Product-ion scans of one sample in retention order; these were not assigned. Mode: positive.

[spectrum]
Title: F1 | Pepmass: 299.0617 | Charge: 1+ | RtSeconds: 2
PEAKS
55.906 | 110 / 73.047 | 198 / 91.058 | 292 /
163.912 | 115 / 222.815 | 124 / 222.837 | 201 /
228.179 | 113 / 268.996 | 347 / 285.028 | 1000 /
299.062 | 856

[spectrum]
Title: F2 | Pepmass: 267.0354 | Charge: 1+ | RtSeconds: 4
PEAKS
73.047 | 910 / 91.058 | 1000 / 224.861 | 178 /
227.020 | 147 / 229.001 | 270 / 252.983 | 276 /
265.020 | 258 / 267.033 | 169

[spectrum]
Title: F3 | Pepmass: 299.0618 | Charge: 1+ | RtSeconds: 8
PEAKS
73.047 | 128 / 91.058 | 300 / 153.133 | 111 /
211.166 | 105 / 225.043 | 186 / 227.042 | 151 /
268.997 | 382 / 283.050 | 169 / 285.028 | 1000 /
299.062 | 840

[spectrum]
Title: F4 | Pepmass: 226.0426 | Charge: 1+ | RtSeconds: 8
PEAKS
86.061 | 101 / 170.137 | 66 / 198.131 | 89 /
226.043 | 1000

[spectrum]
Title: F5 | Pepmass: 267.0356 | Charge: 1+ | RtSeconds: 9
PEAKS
66.951 | 74 / 73.047 | 670 / 91.058 | 1000 /
211.027 | 105 / 218.237 | 477 / 229.001 | 322 /
252.983 | 244

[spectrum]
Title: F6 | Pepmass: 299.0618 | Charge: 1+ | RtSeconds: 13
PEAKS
58.958 | 101 / 73.047 | 203 / 91.058 | 329 /
163.015 | 141 / 165.113 | 130 / 208.064 | 104 /
227.039 | 149 / 268.996 | 324 / 282.870 | 126 /
283.026 | 195 / 285.028 | 1000 / 299.062 | 858

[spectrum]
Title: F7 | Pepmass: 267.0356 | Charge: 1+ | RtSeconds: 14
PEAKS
73.047 | 687 / 91.058 | 1000 / 143.876 | 87 /
227.022 | 89 / 229.002 | 235 / 252.984 | 183 /
265.021 | 110 / 267.033 | 177

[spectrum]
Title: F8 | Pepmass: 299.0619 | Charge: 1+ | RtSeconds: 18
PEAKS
52.033 | 88 / 73.048 | 135 / 91.058 | 255 /
159.097 | 94 / 227.039 | 141 / 268.996 | 284 /
285.028 | 1000 / 294.279 | 107 / 299.062 | 810

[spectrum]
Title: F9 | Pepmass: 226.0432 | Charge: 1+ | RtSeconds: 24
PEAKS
63.994 | 50 / 86.061 | 134 / 87.064 | 72 /
120.162 | 58 / 226.043 | 1000

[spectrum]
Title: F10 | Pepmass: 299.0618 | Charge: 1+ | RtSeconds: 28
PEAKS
73.047 | 212 / 91.058 | 287 / 93.054 | 141 /
221.968 | 312 / 232.769 | 128 / 268.997 | 490 /
285.028 | 1000 / 299.062 | 666

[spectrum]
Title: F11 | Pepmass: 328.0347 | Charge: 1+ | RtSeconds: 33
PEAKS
88.124 | 32 / 97.962 | 34 / 110.123 | 33 /
111.987 | 33 / 157.042 | 56 / 165.102 | 60 /
191.082 | 52 / 239.046 | 39 / 241.028 | 72 /
258.055 | 220 / 259.010 | 56 / 259.038 | 73 /
300.064 | 1000 / 305.014 | 251 / 318.074 | 123

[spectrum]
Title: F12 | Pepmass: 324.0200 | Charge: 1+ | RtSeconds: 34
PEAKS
70.066 | 17 / 163.086 | 13 / 176.094 | 31 /
177.972 | 10 / 191.082 | 282 / 220.039 | 12 /
220.062 | 12 / 254.999 | 16 / 258.956 | 12 /
265.027 | 26 / 282.993 | 120 / 283.025 | 11 /
301.003 | 1000 / 301.067 | 15 / 306.036 | 11 /
319.015 | 22 / 324.019 | 33

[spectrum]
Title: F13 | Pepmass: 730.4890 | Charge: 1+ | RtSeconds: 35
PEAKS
74.097 | 1000 / 147.186 | 133 / 183.162 | 863 /
185.159 | 167 / 217.242 | 28 / 292.228 | 38 /
294.225 | 15 / 401.294 | 19 / 403.291 | 26

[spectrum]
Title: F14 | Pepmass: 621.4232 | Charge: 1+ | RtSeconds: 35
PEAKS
57.071 | 14 / 74.097 | 1000 / 147.186 | 94 /
183.162 | 495 / 185.160 | 126

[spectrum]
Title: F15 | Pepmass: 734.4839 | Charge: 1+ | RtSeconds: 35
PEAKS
57.070 | 14 / 74.097 | 1000 / 75.100 | 24 /
147.186 | 124 / 153.880 | 12 / 183.162 | 509 /
184.167 | 18 / 185.159 | 483 / 248.088 | 11 /
292.226 | 12 / 294.224 | 37 / 403.289 | 25 /
405.287 | 14 / 628.254 | 12 / 679.895 | 12

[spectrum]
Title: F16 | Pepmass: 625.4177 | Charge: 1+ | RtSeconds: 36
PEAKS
74.097 | 1000 / 75.100 | 30 / 106.929 | 16 /
147.186 | 96 / 183.163 | 238 / 184.166 | 28 /
185.159 | 396 / 186.162 | 28 / 239.021 | 20 /
303.313 | 29 / 303.348 | 29 / 352.809 | 20 /
412.243 | 20 / 616.316 | 23

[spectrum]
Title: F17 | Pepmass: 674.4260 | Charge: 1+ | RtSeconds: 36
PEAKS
74.097 | 1000 / 147.186 | 121 / 183.163 | 852 /
185.160 | 174 / 213.865 | 42 / 217.230 | 32 /
220.152 | 65 / 220.174 | 76 / 292.231 | 45 /
305.707 | 33 / 317.218 | 34

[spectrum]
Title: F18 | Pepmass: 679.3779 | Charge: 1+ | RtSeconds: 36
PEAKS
71.050 | 39 / 74.097 | 654 / 96.079 | 63 /
132.055 | 1000 / 134.052 | 176 / 147.186 | 96 /
183.162 | 233 / 205.143 | 213 / 207.139 | 56 /
241.121 | 136 / 243.118 | 97 / 259.030 | 42 /
296.308 | 41 / 350.187 | 75 / 352.186 | 58 /
538.539 | 45

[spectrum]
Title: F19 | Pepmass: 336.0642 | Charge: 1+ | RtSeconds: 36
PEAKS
68.050 | 21 / 70.066 | 25 / 74.097 | 34 /
141.995 | 19 / 165.102 | 328 / 191.081 | 27 /
193.098 | 119 / 195.113 | 48 / 221.037 | 39 /
224.994 | 49 / 240.989 | 22 / 251.048 | 371 /
265.027 | 109 / 267.043 | 143 / 269.058 | 1000 /
269.087 | 21 / 281.023 | 23 / 283.038 | 82 /
285.055 | 82 / 292.074 | 27 / 295.037 | 269 /
298.061 | 23 / 303.328 | 63 / 308.041 | 49 /
308.075 | 38 / 309.052 | 20 / 313.049 | 528 /
336.066 | 34

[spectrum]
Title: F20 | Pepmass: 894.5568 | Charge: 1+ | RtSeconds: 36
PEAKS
74.097 | 780 / 110.106 | 19 / 147.186 | 143 /
183.162 | 1000 / 184.167 | 38 / 185.159 | 334 /
219.875 | 73 / 292.228 | 76 / 294.226 | 55 /
401.292 | 128 / 403.292 | 228 / 405.288 | 40

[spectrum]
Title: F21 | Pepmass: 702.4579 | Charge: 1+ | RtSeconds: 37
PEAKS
74.097 | 1000 / 147.186 | 99 / 183.162 | 810 /
185.160 | 137 / 303.328 | 167 / 493.132 | 60

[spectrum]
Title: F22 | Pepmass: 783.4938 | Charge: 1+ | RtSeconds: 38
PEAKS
74.097 | 846 / 93.951 | 46 / 134.029 | 47 /
147.186 | 159 / 167.010 | 48 / 176.150 | 51 /
183.163 | 1000 / 185.159 | 145 / 292.228 | 93 /
294.225 | 49 / 331.149 | 52 / 401.293 | 93 /
403.291 | 85

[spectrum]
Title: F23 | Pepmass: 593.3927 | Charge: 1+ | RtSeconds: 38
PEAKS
74.097 | 1000 / 89.114 | 52 / 89.971 | 59 /
147.185 | 139 / 183.162 | 525 / 185.159 | 146 /
194.220 | 47 / 410.352 | 59

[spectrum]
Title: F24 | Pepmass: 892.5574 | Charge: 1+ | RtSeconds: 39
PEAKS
74.097 | 614 / 114.988 | 14 / 147.185 | 129 /
183.162 | 1000 / 185.159 | 137 / 212.054 | 16 /
224.888 | 21 / 292.228 | 117 / 294.225 | 23 /
401.294 | 290 / 401.698 | 16 / 403.291 | 127 /
649.712 | 17

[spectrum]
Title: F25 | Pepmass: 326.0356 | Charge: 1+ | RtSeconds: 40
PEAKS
70.066 | 19 / 159.962 | 11 / 165.102 | 67 /
167.117 | 16 / 177.972 | 40 / 187.956 | 130 /
191.081 | 16 / 193.097 | 22 / 205.967 | 153 /
219.764 | 13 / 257.013 | 13 / 285.009 | 107 /
303.020 | 1000 / 321.030 | 24 / 326.036 | 36

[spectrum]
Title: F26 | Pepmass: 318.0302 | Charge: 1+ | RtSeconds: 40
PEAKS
70.066 | 36 / 74.097 | 78 / 84.960 | 45 /
174.935 | 29 / 198.005 | 58 / 202.931 | 87 /
220.941 | 335 / 238.952 | 75 / 241.027 | 35 /
249.053 | 55 / 258.055 | 176 / 259.037 | 66 /
267.060 | 31 / 277.003 | 152 / 282.054 | 65 /
295.060 | 111 / 300.031 | 23 / 300.064 | 1000 /
318.029 | 162

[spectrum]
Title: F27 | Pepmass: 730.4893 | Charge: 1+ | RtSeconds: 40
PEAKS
74.097 | 1000 / 147.186 | 140 / 183.162 | 905 /
184.166 | 13 / 185.159 | 187 / 292.229 | 42 /
294.223 | 22 / 401.294 | 26 / 403.291 | 15

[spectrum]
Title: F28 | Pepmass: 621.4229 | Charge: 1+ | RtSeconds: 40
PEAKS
57.071 | 12 / 74.097 | 1000 / 147.186 | 85 /
183.162 | 494 / 185.159 | 118 / 220.933 | 12

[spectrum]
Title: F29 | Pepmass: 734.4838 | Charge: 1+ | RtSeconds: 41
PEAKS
57.071 | 13 / 60.078 | 11 / 74.097 | 1000 /
75.101 | 22 / 147.186 | 121 / 168.017 | 12 /
183.162 | 515 / 184.165 | 30 / 185.159 | 460 /
186.163 | 18 / 205.871 | 10 / 292.232 | 11 /
294.225 | 39 / 296.224 | 14 / 303.330 | 19 /
405.288 | 21 / 628.978 | 13

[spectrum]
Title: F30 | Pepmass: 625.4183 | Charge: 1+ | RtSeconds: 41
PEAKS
74.097 | 1000 / 147.186 | 102 / 183.162 | 260 /
185.003 | 17 / 185.159 | 384 / 303.335 | 42 /
318.276 | 19

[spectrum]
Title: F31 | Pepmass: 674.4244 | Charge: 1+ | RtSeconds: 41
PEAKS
70.085 | 29 / 74.097 | 1000 / 147.185 | 180 /
174.124 | 33 / 183.162 | 768 / 185.160 | 119 /
462.857 | 30

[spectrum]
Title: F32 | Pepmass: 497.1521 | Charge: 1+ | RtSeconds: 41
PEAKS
106.886 | 33 / 114.892 | 31 / 168.013 | 47 /
217.989 | 237 / 275.049 | 39 / 276.097 | 29 /
291.044 | 44 / 293.062 | 116 / 303.328 | 75 /
305.016 | 39 / 321.056 | 1000 / 497.150 | 131

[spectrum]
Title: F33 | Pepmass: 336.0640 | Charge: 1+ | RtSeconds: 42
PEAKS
68.050 | 22 / 70.066 | 37 / 165.102 | 345 /
193.098 | 76 / 195.113 | 39 / 215.972 | 20 /
217.765 | 32 / 217.792 | 41 / 221.037 | 22 /
224.995 | 22 / 240.991 | 23 / 249.031 | 16 /
251.048 | 353 / 265.028 | 103 / 267.015 | 15 /
267.043 | 145 / 269.058 | 1000 / 280.052 | 20 /
283.039 | 64 / 285.053 | 83 / 292.075 | 36 /
295.037 | 256 / 298.062 | 16 / 308.041 | 22 /
308.076 | 17 / 309.054 | 19 / 313.049 | 488 /
336.066 | 19

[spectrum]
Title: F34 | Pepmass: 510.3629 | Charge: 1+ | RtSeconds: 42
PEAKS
74.097 | 1000 / 92.069 | 25 / 129.088 | 25 /
147.186 | 61 / 183.134 | 29 / 183.162 | 344 /
217.920 | 83 / 217.946 | 101 / 295.323 | 24 /
303.325 | 48

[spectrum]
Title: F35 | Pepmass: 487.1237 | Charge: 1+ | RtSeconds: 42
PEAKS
56.923 | 42 / 108.056 | 51 / 177.102 | 598 /
207.217 | 46 / 213.974 | 195 / 225.779 | 49 /
262.242 | 44 / 265.022 | 147 / 281.015 | 59 /
283.032 | 175 / 303.326 | 119 / 309.012 | 83 /
311.027 | 277 / 443.854 | 49 / 487.123 | 1000

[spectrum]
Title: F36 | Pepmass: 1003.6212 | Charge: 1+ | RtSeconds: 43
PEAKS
74.097 | 637 / 83.083 | 53 / 119.975 | 55 /
147.186 | 163 / 183.162 | 1000 / 185.160 | 300 /
259.280 | 53 / 294.225 | 70 / 401.291 | 274 /
403.289 | 264 / 575.044 | 54 / 666.657 | 54

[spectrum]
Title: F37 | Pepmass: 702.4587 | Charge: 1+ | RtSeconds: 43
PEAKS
74.097 | 1000 / 75.072 | 41 / 147.185 | 158 /
183.162 | 931 / 185.159 | 179 / 220.086 | 128 /
220.111 | 67 / 292.227 | 49 / 634.637 | 44

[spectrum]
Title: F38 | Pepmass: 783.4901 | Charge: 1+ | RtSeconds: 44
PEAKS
72.984 | 36 / 74.097 | 914 / 147.185 | 168 /
183.163 | 1000 / 185.159 | 186 / 256.771 | 42 /
401.296 | 77 / 403.290 | 98 / 562.722 | 49

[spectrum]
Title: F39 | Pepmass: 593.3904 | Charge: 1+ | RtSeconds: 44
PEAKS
64.084 | 51 / 74.097 | 1000 / 147.186 | 109 /
152.089 | 47 / 182.794 | 53 / 183.162 | 538 /
185.159 | 133 / 199.057 | 49 / 392.037 | 59 /
434.763 | 51

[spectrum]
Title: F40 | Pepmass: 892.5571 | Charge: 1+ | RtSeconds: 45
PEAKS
74.097 | 672 / 147.186 | 139 / 183.162 | 1000 /
185.160 | 137 / 292.227 | 75 / 294.225 | 35 /
366.903 | 18 / 401.295 | 225 / 403.290 | 107 /
448.082 | 15 / 556.744 | 17

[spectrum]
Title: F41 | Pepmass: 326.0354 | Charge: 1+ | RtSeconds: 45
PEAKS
70.066 | 22 / 159.961 | 11 / 165.102 | 68 /
167.118 | 15 / 177.972 | 42 / 187.956 | 125 /
193.097 | 26 / 205.967 | 153 / 285.009 | 100 /
303.019 | 1000 / 321.030 | 25 / 326.035 | 35

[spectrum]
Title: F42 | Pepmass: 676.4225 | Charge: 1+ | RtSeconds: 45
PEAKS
55.976 | 34 / 72.937 | 35 / 74.097 | 1000 /
128.879 | 34 / 147.185 | 125 / 183.162 | 641 /
185.160 | 327 / 291.007 | 37 / 346.076 | 38

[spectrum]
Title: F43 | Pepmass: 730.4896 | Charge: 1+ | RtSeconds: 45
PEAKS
57.071 | 12 / 74.097 | 1000 / 147.186 | 146 /
183.162 | 911 / 184.166 | 15 / 185.160 | 182 /
292.228 | 44 / 294.225 | 25 / 401.294 | 25 /
403.291 | 23

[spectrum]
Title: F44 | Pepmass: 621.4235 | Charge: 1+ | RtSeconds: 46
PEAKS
57.071 | 12 / 74.097 | 1000 / 147.186 | 85 /
183.162 | 495 / 185.159 | 119

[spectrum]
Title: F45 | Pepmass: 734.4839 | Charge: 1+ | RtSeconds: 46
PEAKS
57.071 | 10 / 74.097 | 1000 / 75.100 | 28 /
97.946 | 10 / 147.186 | 128 / 183.162 | 520 /
184.165 | 29 / 185.159 | 503 / 186.162 | 14 /
223.144 | 16 / 223.165 | 14 / 292.229 | 14 /
294.225 | 34 / 296.220 | 18 / 303.328 | 11 /
403.290 | 17

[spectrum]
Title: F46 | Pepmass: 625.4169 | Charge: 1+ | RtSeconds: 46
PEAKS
74.097 | 1000 / 110.085 | 19 / 147.186 | 82 /
149.145 | 19 / 183.162 | 289 / 185.160 | 359 /
218.949 | 94

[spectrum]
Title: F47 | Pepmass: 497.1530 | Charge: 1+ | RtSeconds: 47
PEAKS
140.841 | 13 / 145.153 | 12 / 149.107 | 13 /
168.013 | 37 / 177.102 | 25 / 196.009 | 17 /
223.018 | 12 / 224.003 | 36 / 247.054 | 37 /
261.035 | 23 / 263.050 | 16 / 265.066 | 33 /
275.051 | 38 / 291.045 | 33 / 293.062 | 122 /
303.048 | 15 / 303.328 | 30 / 305.018 | 16 /
321.056 | 1000 / 344.070 | 23 / 469.155 | 16 /
497.152 | 101

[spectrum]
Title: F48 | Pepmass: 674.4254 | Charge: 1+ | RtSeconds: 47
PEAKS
74.097 | 1000 / 147.186 | 162 / 183.162 | 822 /
185.160 | 170 / 217.982 | 174 / 292.228 | 45 /
303.330 | 49 / 361.745 | 28 / 395.432 | 25 /
453.445 | 27

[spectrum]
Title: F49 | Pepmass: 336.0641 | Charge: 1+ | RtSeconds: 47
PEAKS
70.066 | 25 / 126.055 | 12 / 165.102 | 335 /
172.005 | 12 / 193.097 | 68 / 195.113 | 22 /
197.000 | 10 / 221.037 | 19 / 224.995 | 22 /
237.032 | 12 / 240.990 | 17 / 243.005 | 11 /
249.033 | 15 / 251.048 | 357 / 265.028 | 86 /
267.043 | 140 / 269.058 | 1000 / 281.023 | 19 /
283.038 | 72 / 285.054 | 79 / 292.074 | 40 /
294.029 | 10 / 295.038 | 252 / 303.319 | 14 /
308.046 | 18 / 309.053 | 16 / 313.049 | 480 /
336.064 | 21

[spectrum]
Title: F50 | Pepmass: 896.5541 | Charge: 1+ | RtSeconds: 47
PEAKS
74.097 | 1000 / 94.017 | 22 / 147.186 | 178 /
183.162 | 933 / 184.165 | 25 / 185.159 | 583 /
226.110 | 25 / 289.337 | 25 / 292.229 | 60 /
294.225 | 74 / 315.700 | 26 / 327.755 | 24 /
401.293 | 103 / 403.291 | 257 / 405.290 | 133 /
568.079 | 24 / 742.524 | 28

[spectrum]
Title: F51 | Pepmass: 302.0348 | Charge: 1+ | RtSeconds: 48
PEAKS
102.103 | 24 / 125.108 | 66 / 198.022 | 64 /
208.940 | 33 / 225.032 | 60 / 233.014 | 171 /
243.043 | 1000 / 251.025 | 38 / 261.009 | 76 /
279.020 | 973 / 297.030 | 241

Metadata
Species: Bacillus subtilis
Treatment: asulam
Study: ChemProp2-Xenobiotic Metabolism
